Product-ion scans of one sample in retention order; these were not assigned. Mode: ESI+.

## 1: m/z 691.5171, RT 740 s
355.137 = 2
362.246 = 4
403.242 = 3
449.256 = 3
466.245 = 6
467.255 = 3
577.375 = 3
578.364 = 3
579.386 = 18
580.387 = 4
688.490 = 4
689.497 = 37
691.510 = 100

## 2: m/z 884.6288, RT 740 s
179.134 = 5
257.174 = 8
282.156 = 5
284.174 = 5
328.154 = 9
346.169 = 7
356.140 = 4
374.158 = 13
392.166 = 11
429.089 = 4
497.318 = 9
579.224 = 6
600.346 = 5
606.210 = 6
712.478 = 18
714.479 = 5
769.544 = 6
772.496 = 9
774.509 = 4
777.547 = 12
778.548 = 13
779.563 = 9
824.602 = 15
825.599 = 8
881.513 = 7
882.549 = 5
882.629 = 5
884.622 = 100

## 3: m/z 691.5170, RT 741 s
182.186 = 3
465.244 = 5
467.265 = 5
468.262 = 3
523.329 = 4
577.375 = 14
578.379 = 5
579.391 = 25
580.385 = 4
581.381 = 4
689.492 = 33
689.622 = 5
691.511 = 100

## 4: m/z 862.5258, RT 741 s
136.116 = 8
300.162 = 9
416.161 = 22
434.170 = 13
449.184 = 10
475.180 = 7
476.178 = 13
477.189 = 8
492.179 = 22
493.178 = 15
502.160 = 10
506.183 = 9
508.191 = 7
519.369 = 9
520.173 = 33
521.174 = 22
524.196 = 10
534.187 = 11
552.195 = 40
553.212 = 19
583.253 = 22
584.231 = 21
585.230 = 7
586.252 = 10
591.261 = 9
609.271 = 19
791.563 = 12
862.521 = 100

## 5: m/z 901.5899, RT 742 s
198.974 = 4
263.706 = 4
475.212 = 5
485.238 = 5
503.240 = 11
531.239 = 33
532.242 = 7
541.223 = 6
558.233 = 9
559.236 = 38
560.240 = 9
563.268 = 55
564.268 = 7
565.281 = 5
590.260 = 11
591.262 = 100
592.265 = 63
593.272 = 13
593.322 = 5
594.266 = 5
622.282 = 9
623.283 = 42
624.292 = 29
625.285 = 5
748.587 = 5
869.563 = 11
870.557 = 10
901.583 = 95

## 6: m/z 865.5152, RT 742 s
375.172 = 8
416.160 = 6
417.175 = 10
430.297 = 10
432.172 = 7
434.167 = 10
478.160 = 8
492.175 = 7
502.169 = 10
519.371 = 11
520.172 = 6
521.179 = 8
533.245 = 10
534.189 = 7
552.193 = 18
583.257 = 24
584.215 = 15
584.278 = 8
593.282 = 7
609.266 = 10
610.270 = 7
611.261 = 8
698.446 = 7
793.580 = 8
861.541 = 6
862.518 = 24
863.518 = 15
865.507 = 100

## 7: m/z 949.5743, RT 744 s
400.166 = 10
460.187 = 19
545.217 = 23
552.233 = 11
561.222 = 11
571.197 = 22
572.202 = 8
577.244 = 15
579.223 = 15
583.219 = 7
583.265 = 8
589.206 = 50
590.212 = 17
591.216 = 9
595.252 = 20
603.223 = 11
607.224 = 8
608.228 = 9
611.248 = 7
621.236 = 32
622.240 = 9
639.246 = 22
640.253 = 11
653.263 = 9
671.270 = 100
672.276 = 36
673.276 = 16
949.568 = 32

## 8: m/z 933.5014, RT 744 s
253.134 = 8
404.198 = 31
405.200 = 6
431.184 = 8
432.192 = 24
433.190 = 6
460.187 = 9
492.214 = 51
493.216 = 12
523.234 = 36
524.238 = 9
525.217 = 5
540.238 = 8
549.217 = 7
565.253 = 5
571.260 = 6
577.207 = 5
581.236 = 8
599.249 = 53
600.254 = 10
609.234 = 10
610.231 = 8
627.247 = 65
628.248 = 21
659.272 = 100
660.273 = 26
866.517 = 6
933.499 = 6

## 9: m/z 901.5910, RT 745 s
459.223 = 2
503.238 = 3
514.239 = 2
515.246 = 6
516.250 = 2
531.239 = 21
532.241 = 10
533.240 = 4
549.245 = 2
558.227 = 3
559.236 = 17
560.235 = 8
563.267 = 35
564.268 = 15
565.272 = 4
575.268 = 3
590.252 = 8
591.260 = 100
592.264 = 34
593.267 = 14
594.270 = 3
622.276 = 6
623.286 = 26
624.290 = 15
625.288 = 4
869.559 = 10
870.558 = 7
901.584 = 85

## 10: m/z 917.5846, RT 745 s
477.268 = 5
480.246 = 7
503.242 = 6
504.250 = 4
505.252 = 4
521.254 = 7
537.226 = 5
552.274 = 11
553.277 = 9
554.247 = 4
565.242 = 25
566.252 = 9
579.261 = 54
580.265 = 25
581.267 = 5
582.236 = 5
607.253 = 9
608.251 = 4
609.246 = 4
621.274 = 4
639.281 = 50
640.285 = 25
641.287 = 10
645.262 = 6
799.558 = 4
913.176 = 5
913.681 = 4
917.578 = 100

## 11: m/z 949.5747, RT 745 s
400.162 = 9
460.185 = 8
517.229 = 7
545.218 = 15
551.224 = 7
552.237 = 13
561.217 = 6
571.198 = 6
577.250 = 11
579.232 = 11
583.258 = 6
589.209 = 23
590.217 = 10
595.262 = 7
596.250 = 8
603.225 = 10
611.249 = 7
621.234 = 15
622.236 = 9
638.249 = 6
639.242 = 22
640.249 = 7
641.252 = 7
653.264 = 8
671.268 = 100
672.273 = 45
673.274 = 12
949.563 = 29

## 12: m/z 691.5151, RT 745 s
336.121 = 7
347.186 = 6
366.676 = 7
449.253 = 6
465.248 = 17
466.254 = 10
467.265 = 8
468.252 = 6
559.479 = 6
577.371 = 26
578.370 = 23
579.381 = 25
580.377 = 7
635.437 = 9
688.518 = 5
689.497 = 100
691.512 = 94

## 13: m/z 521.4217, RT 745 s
519.258 = 6
519.334 = 4
519.394 = 8
519.431 = 5
521.417 = 100

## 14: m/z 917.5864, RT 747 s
465.224 = 2
480.248 = 5
503.242 = 6
504.247 = 3
521.253 = 7
522.256 = 2
537.219 = 2
551.265 = 2
552.272 = 8
553.273 = 3
565.244 = 17
566.246 = 7
579.258 = 34
580.263 = 23
581.265 = 6
607.253 = 8
608.256 = 4
609.247 = 2
638.266 = 2
639.281 = 38
640.282 = 14
641.279 = 4
799.547 = 3
800.551 = 2
843.544 = 2
858.558 = 3
885.538 = 2
917.577 = 100

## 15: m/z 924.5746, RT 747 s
390.189 = 6
506.232 = 9
507.274 = 6
537.223 = 100
538.226 = 37
539.230 = 15
549.238 = 6
555.278 = 8
566.233 = 6
580.275 = 7
607.258 = 6
609.235 = 12
610.266 = 6
613.241 = 34
614.237 = 29
615.256 = 8
641.294 = 11
643.226 = 7
645.266 = 42
646.269 = 10
647.261 = 7
802.551 = 9
905.568 = 6
920.576 = 14
921.583 = 11
922.009 = 17
923.018 = 6
924.564 = 44

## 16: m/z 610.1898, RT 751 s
147.065 = 11
149.045 = 27
167.056 = 11
221.084 = 25
239.095 = 41
240.095 = 10
267.002 = 42
268.000 = 10
268.988 = 13
281.052 = 22
282.054 = 11
285.010 = 54
286.008 = 16
287.008 = 9
299.060 = 46
300.061 = 16
301.057 = 10
344.978 = 11
355.072 = 100
356.071 = 25
357.066 = 27
358.074 = 9
373.083 = 9
400.985 = 15
415.038 = 10
418.995 = 15
419.996 = 12
610.185 = 61

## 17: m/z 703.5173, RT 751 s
123.101 = 4
150.065 = 4
367.146 = 4
479.260 = 15
480.259 = 5
591.383 = 13
592.386 = 16
593.389 = 8
636.421 = 6
699.590 = 4
700.542 = 3
701.538 = 7
703.512 = 100

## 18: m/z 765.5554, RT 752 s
185.041 = 5
195.002 = 9
198.974 = 10
333.951 = 8
355.153 = 8
497.308 = 36
498.317 = 11
509.312 = 9
753.511 = 8
763.514 = 8
763.633 = 6
765.547 = 100

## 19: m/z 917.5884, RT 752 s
465.228 = 2
480.250 = 5
481.258 = 2
503.243 = 6
504.243 = 2
521.254 = 7
522.258 = 2
537.223 = 3
551.264 = 2
552.271 = 11
553.275 = 3
565.244 = 17
566.247 = 7
579.260 = 45
580.265 = 23
581.267 = 6
582.273 = 2
607.254 = 8
608.255 = 3
639.281 = 51
640.284 = 19
641.285 = 6
645.261 = 2
799.551 = 3
800.558 = 2
843.540 = 2
858.564 = 2
917.578 = 100

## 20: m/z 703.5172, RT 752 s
267.139 = 1
279.199 = 1
335.222 = 1
349.133 = 2
367.136 = 4
461.249 = 5
479.260 = 7
480.263 = 2
481.260 = 2
591.383 = 21
592.386 = 7
593.396 = 4
597.305 = 1
647.440 = 2
701.466 = 2
701.549 = 1
701.627 = 1
703.510 = 100

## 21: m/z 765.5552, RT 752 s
198.977 = 5
233.235 = 6
239.240 = 4
497.312 = 24
498.318 = 6
509.307 = 18
510.305 = 10
576.392 = 5
762.470 = 5
763.679 = 5
765.545 = 100

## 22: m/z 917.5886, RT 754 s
480.250 = 3
481.253 = 2
503.243 = 6
504.249 = 3
521.252 = 5
522.254 = 2
537.224 = 3
551.264 = 1
552.272 = 9
553.276 = 3
565.244 = 19
566.249 = 7
567.246 = 2
579.261 = 48
580.264 = 27
581.267 = 7
607.254 = 7
608.258 = 3
638.271 = 2
639.281 = 53
640.285 = 21
641.286 = 5
645.268 = 2
799.549 = 3
800.556 = 2
843.541 = 2
858.563 = 2
917.578 = 100

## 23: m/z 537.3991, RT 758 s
331.206 = 1
334.951 = 1
369.209 = 1
421.273 = 1
505.458 = 1
534.462 = 2
535.323 = 1
535.456 = 1
537.394 = 100

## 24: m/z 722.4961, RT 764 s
327.076 = 1
383.140 = 4
429.712 = 1
439.203 = 15
440.209 = 6
495.268 = 51
496.271 = 21
497.274 = 4
498.276 = 2
551.329 = 31
552.329 = 11
553.336 = 4
607.392 = 12
608.393 = 3
609.410 = 1
663.455 = 63
664.458 = 38
665.461 = 5
666.460 = 1
667.463 = 2
685.355 = 2
685.438 = 100
685.926 = 1
686.439 = 23
687.440 = 2
720.481 = 1

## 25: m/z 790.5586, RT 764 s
122.097 = 17
123.100 = 11
124.087 = 8
128.107 = 100
128.146 = 4
129.110 = 14
130.159 = 69
131.164 = 3
440.220 = 5
495.265 = 14
496.269 = 5
497.259 = 3
551.325 = 5
552.336 = 4
554.356 = 3
663.456 = 12
664.455 = 12
665.456 = 3
685.435 = 3
790.567 = 5

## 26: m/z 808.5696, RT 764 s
70.918 = 5
142.126 = 5
143.123 = 4
146.118 = 100
147.091 = 21
147.122 = 7
148.081 = 3
148.114 = 9
149.114 = 3
150.128 = 23
151.128 = 3
495.267 = 4
537.403 = 3
663.454 = 3
668.310 = 3
808.562 = 3

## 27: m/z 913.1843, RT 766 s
250.211 = 3
252.230 = 6
503.242 = 7
520.243 = 5
521.245 = 8
552.273 = 7
565.244 = 4
579.259 = 24
580.261 = 14
581.266 = 4
606.241 = 12
607.253 = 20
608.260 = 11
638.277 = 5
639.280 = 100
639.369 = 4
640.283 = 24
641.289 = 4
799.544 = 8
800.562 = 3
858.564 = 4
859.584 = 3
885.548 = 58
886.556 = 22
887.551 = 6
911.201 = 4
911.620 = 4
913.180 = 13

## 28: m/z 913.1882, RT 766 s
503.241 = 6
504.243 = 2
521.253 = 5
522.265 = 2
547.240 = 2
552.269 = 12
553.278 = 3
565.241 = 3
579.258 = 34
580.266 = 12
581.268 = 2
589.234 = 2
606.248 = 5
607.255 = 28
607.343 = 2
608.253 = 8
638.272 = 4
639.281 = 100
640.283 = 20
641.280 = 3
799.550 = 10
800.551 = 7
857.568 = 2
858.560 = 6
885.550 = 73
886.555 = 29
887.552 = 7
913.177 = 8

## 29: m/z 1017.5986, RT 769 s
398.194 = 8
456.193 = 7
457.184 = 9
482.174 = 10
567.193 = 11
571.228 = 12
599.219 = 21
600.222 = 10
631.263 = 19
632.257 = 9
643.217 = 35
644.212 = 11
675.240 = 29
676.237 = 29
677.260 = 8
678.249 = 7
691.518 = 8
707.265 = 36
708.279 = 18
709.262 = 9
739.284 = 18
740.293 = 8
953.544 = 8
954.555 = 7
985.555 = 11
986.556 = 14
987.557 = 13
1017.595 = 100

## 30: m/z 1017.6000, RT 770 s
482.163 = 11
500.173 = 7
561.192 = 6
571.214 = 7
599.218 = 16
603.232 = 8
631.256 = 14
632.248 = 9
633.217 = 6
643.212 = 24
644.225 = 18
654.269 = 5
675.239 = 23
676.244 = 23
678.232 = 6
707.258 = 24
708.276 = 16
709.253 = 10
739.297 = 6
953.546 = 12
954.542 = 9
955.543 = 9
985.579 = 9
986.569 = 9
987.561 = 11
1015.743 = 14
1017.585 = 100

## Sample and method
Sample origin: Cyanobacteria
Instrument: maXis
Preparation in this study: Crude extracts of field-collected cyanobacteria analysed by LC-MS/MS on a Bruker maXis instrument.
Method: maXis LC-MS/MS
Material: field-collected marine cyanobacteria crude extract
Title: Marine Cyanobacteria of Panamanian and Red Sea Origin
